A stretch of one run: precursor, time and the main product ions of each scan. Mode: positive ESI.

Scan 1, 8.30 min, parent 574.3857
• 115.9619(13)
• 165.0567(24)
• 168.1193(17)
• 172.9778(15)
• 245.1004(15)
• 258.9067(14)
• 276.2272(100)
• 277.2348(47)
• 281.0329(16)
• 321.1431(62)
• 321.2574(14)
• 323.1537(16)
• 357.0181(15)
• 450.7011(16)

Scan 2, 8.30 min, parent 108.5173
• 74.9367(19)
• 87.0046(100)
• 90.9470(29)
• 97.0279(24)
• 98.0146(42)
• 99.9491(17)

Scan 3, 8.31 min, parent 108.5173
• 77.9995(16)
• 86.0074(28)
• 87.0047(100)
• 96.0090(93)
• 97.0101(11)
• 97.0257(19)

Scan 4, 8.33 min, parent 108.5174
• 78.0003(57)
• 87.0046(100)
• 95.0122(74)
• 95.0332(43)
• 96.0101(66)
• 97.0294(45)
• 105.0252(34)

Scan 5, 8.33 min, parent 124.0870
• 99.9436(8)
• 121.0294(9)
• 122.0143(4)
• 124.0839(100)

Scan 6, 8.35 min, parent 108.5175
• 87.0081(100)
• 88.0221(30)
• 96.0079(36)
• 98.0161(100)
• 105.0213(62)

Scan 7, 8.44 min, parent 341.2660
• 84.9610(3)
• 85.9639(3)
• 98.9842(3)
• 193.0425(3)
• 207.0004(3)
• 212.9505(3)
• 249.2279(4)
• 279.0444(3)
• 290.0050(4)
• 294.2098(3)
• 294.8883(3)
• 321.1686(3)
• 325.2063(3)
• 341.2672(100)

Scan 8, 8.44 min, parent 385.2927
• 100.0837(3)
• 111.0741(4)
• 130.1537(3)
• 228.0810(3)
• 232.0461(4)
• 233.0921(3)
• 292.9537(3)
• 302.7955(3)
• 305.2249(4)
• 310.2111(4)
• 334.8392(3)
• 340.1193(3)
• 363.2134(3)
• 385.2929(100)

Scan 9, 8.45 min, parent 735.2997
• 183.0308(5)
• 241.0697(14)
• 361.0923(6)
• 371.0769(9)
• 389.0872(19)
• 401.1217(100)
• 402.1226(18)
• 404.1093(7)
• 419.1326(80)
• 420.1421(18)
• 449.2319(16)
• 450.2403(5)
• 463.2133(6)
• 717.2819(6)

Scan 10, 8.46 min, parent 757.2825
• 401.1186(10)
• 402.1234(14)
• 403.1222(9)
• 411.0703(6)
• 412.0758(7)
• 419.1339(7)
• 426.0956(5)
• 427.1116(5)
• 440.1132(7)
• 441.1151(16)
• 442.1200(6)
• 459.1317(5)
• 621.1531(10)
• 757.2810(100)

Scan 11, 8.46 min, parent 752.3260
• 165.0537(3)
• 293.0670(6)
• 371.0778(15)
• 372.0819(6)
• 374.0636(3)
• 386.1019(5)
• 389.0898(10)
• 401.1235(100)
• 402.1245(20)
• 403.1268(13)
• 404.0991(4)
• 419.1381(31)
• 420.1355(8)
• 426.0900(4)

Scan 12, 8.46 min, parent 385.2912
• 135.1217(7)
• 188.1722(4)
• 227.1193(4)
• 249.8484(4)
• 277.8596(6)
• 283.9628(4)
• 285.1182(5)
• 302.8166(5)
• 324.1345(4)
• 336.8806(4)
• 340.0546(5)
• 356.9121(4)
• 368.8463(5)
• 385.2924(100)

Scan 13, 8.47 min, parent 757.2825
• 207.0605(5)
• 237.0702(5)
• 401.1237(11)
• 402.1330(8)
• 403.1302(13)
• 426.0876(6)
• 427.1038(7)
• 440.1124(7)
• 441.1132(11)
• 621.1493(5)
• 621.1956(5)
• 715.7080(7)
• 755.2736(6)
• 757.2831(100)

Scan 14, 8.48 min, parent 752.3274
• 165.0566(6)
• 241.0709(5)
• 293.0627(5)
• 299.0849(6)
• 371.0829(5)
• 389.0867(15)
• 401.0407(6)
• 401.1232(100)
• 402.1259(34)
• 411.0689(9)
• 419.1329(37)
• 420.1359(9)
• 621.1611(5)
• 717.3018(6)

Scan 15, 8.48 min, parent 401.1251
• 84.0533(6)
• 227.0710(7)
• 229.0489(7)
• 253.0462(7)
• 260.0984(7)
• 310.8659(8)
• 328.0623(8)
• 355.0665(9)
• 361.0159(7)
• 371.0752(20)
• 389.1000(8)
• 399.2656(14)
• 399.3231(8)
• 401.1288(100)

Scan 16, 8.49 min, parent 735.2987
• 164.0621(9)
• 165.0529(22)
• 211.0283(10)
• 269.0650(9)
• 370.0430(9)
• 371.0818(16)
• 389.0826(27)
• 401.1234(96)
• 402.1245(20)
• 404.1060(17)
• 419.1331(100)
• 449.2352(10)
• 643.1449(9)
• 645.5145(10)

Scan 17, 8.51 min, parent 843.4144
• 85.0268(9)
• 147.0641(7)
• 153.0171(22)
• 195.0339(10)
• 273.0420(7)
• 273.0755(100)
• 274.0852(6)
• 389.2676(10)
• 390.2693(7)
• 407.2828(14)
• 425.3000(7)
• 679.3599(9)
• 697.3561(10)
• 698.3582(11)

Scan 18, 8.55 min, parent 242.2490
• 80.9464(3)
• 83.0866(5)
• 88.0753(4)
• 100.0779(4)
• 102.0908(3)
• 115.9553(3)
• 120.1005(3)
• 179.1603(4)
• 182.0056(3)
• 182.1231(4)
• 224.0351(3)
• 226.2168(3)
• 239.0099(3)
• 242.2478(100)

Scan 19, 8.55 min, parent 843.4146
• 153.0189(24)
• 255.0915(11)
• 273.0738(100)
• 274.0779(22)
• 293.2597(16)
• 315.0845(26)
• 370.9749(10)
• 389.2773(18)
• 407.2792(15)
• 419.1387(13)
• 425.2837(11)
• 522.8024(10)
• 679.3280(10)
• 698.3541(15)

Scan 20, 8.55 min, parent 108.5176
• 87.0016(100)
• 90.9452(19)
• 96.0131(30)
• 98.0145(48)

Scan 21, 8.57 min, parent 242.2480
• 111.1171(10)
• 116.1049(9)
• 141.9552(7)
• 144.1356(8)
• 183.9519(5)
• 202.2255(9)
• 204.9655(9)
• 217.9913(6)
• 221.0420(10)
• 242.2502(100)

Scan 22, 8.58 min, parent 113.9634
• 90.0222(27)
• 101.5071(50)
• 110.5146(25)
• 111.5144(22)
• 113.9623(100)

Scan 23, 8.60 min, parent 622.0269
• 184.2349(4)
• 243.9443(4)
• 245.9358(9)
• 288.9266(5)
• 290.0101(5)
• 393.9784(7)
• 455.9835(5)
• 540.0098(4)
• 545.2271(9)
• 558.0255(5)
• 573.2417(4)
• 578.2459(5)
• 605.2405(6)
• 622.0274(100)

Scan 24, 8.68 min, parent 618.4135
• 203.0349(100)
• 204.0349(10)
• 229.9264(7)
• 254.9229(7)
• 270.9312(8)
• 337.1046(74)
• 338.1036(15)
• 339.1575(30)
• 340.9116(6)
• 415.9774(7)
• 475.9898(13)
• 477.9909(17)
• 483.2425(10)
• 539.9999(13)

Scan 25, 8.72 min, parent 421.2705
• 155.0113(23)
• 183.0426(100)
• 183.1637(8)
• 203.0544(10)
• 246.0146(7)
• 337.0975(7)
• 356.0470(6)
• 361.1110(7)
• 365.8647(6)
• 371.0052(6)
• 380.1795(6)
• 389.0842(14)
• 419.1248(9)
• 421.2715(24)

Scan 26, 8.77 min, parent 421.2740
• 155.0089(40)
• 183.0421(100)
• 208.0019(8)
• 238.9956(7)
• 239.2351(7)
• 291.0208(8)
• 328.0547(7)
• 352.1835(7)
• 364.2152(13)
• 389.1078(7)
• 390.0973(8)
• 390.6589(7)
• 419.1336(26)
• 421.2801(26)

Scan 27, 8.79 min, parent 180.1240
• 85.0366(31)
• 107.0721(64)
• 122.0892(83)
• 138.0232(45)
• 142.9884(40)
• 147.1152(79)
• 155.9797(79)
• 157.9352(57)
• 162.9657(45)
• 169.1179(90)
• 169.8588(71)
• 177.9778(29)
• 178.1209(100)

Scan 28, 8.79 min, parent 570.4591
• 89.0587(20)
• 133.0870(35)
• 177.1120(13)
• 290.2459(4)
• 297.0331(5)
• 327.1968(4)
• 346.8711(4)
• 368.3329(4)
• 371.2261(20)
• 421.2031(9)
• 462.1402(4)
• 477.2467(4)
• 553.4346(14)
• 570.4608(100)

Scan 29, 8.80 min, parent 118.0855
• 116.9712(5)
• 117.9435(7)
• 117.9770(5)
• 118.0859(100)

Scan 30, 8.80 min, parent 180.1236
• 83.0834(16)
• 84.9600(15)
• 156.9699(17)
• 158.9756(14)
• 165.1339(13)
• 169.1071(13)
• 169.1219(23)
• 175.9820(11)
• 176.9821(10)
• 178.1189(100)

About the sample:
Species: Citrus sinensis
MS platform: maXis 4G
Preparation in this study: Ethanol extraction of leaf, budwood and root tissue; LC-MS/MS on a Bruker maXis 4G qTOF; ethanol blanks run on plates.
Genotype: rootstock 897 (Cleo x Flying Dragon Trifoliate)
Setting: orchard grove
Extract: ethanol
Health: Non-Survivor
Strain: Ruby Red scion
Material: Budwood
Disease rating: 1
Dataset: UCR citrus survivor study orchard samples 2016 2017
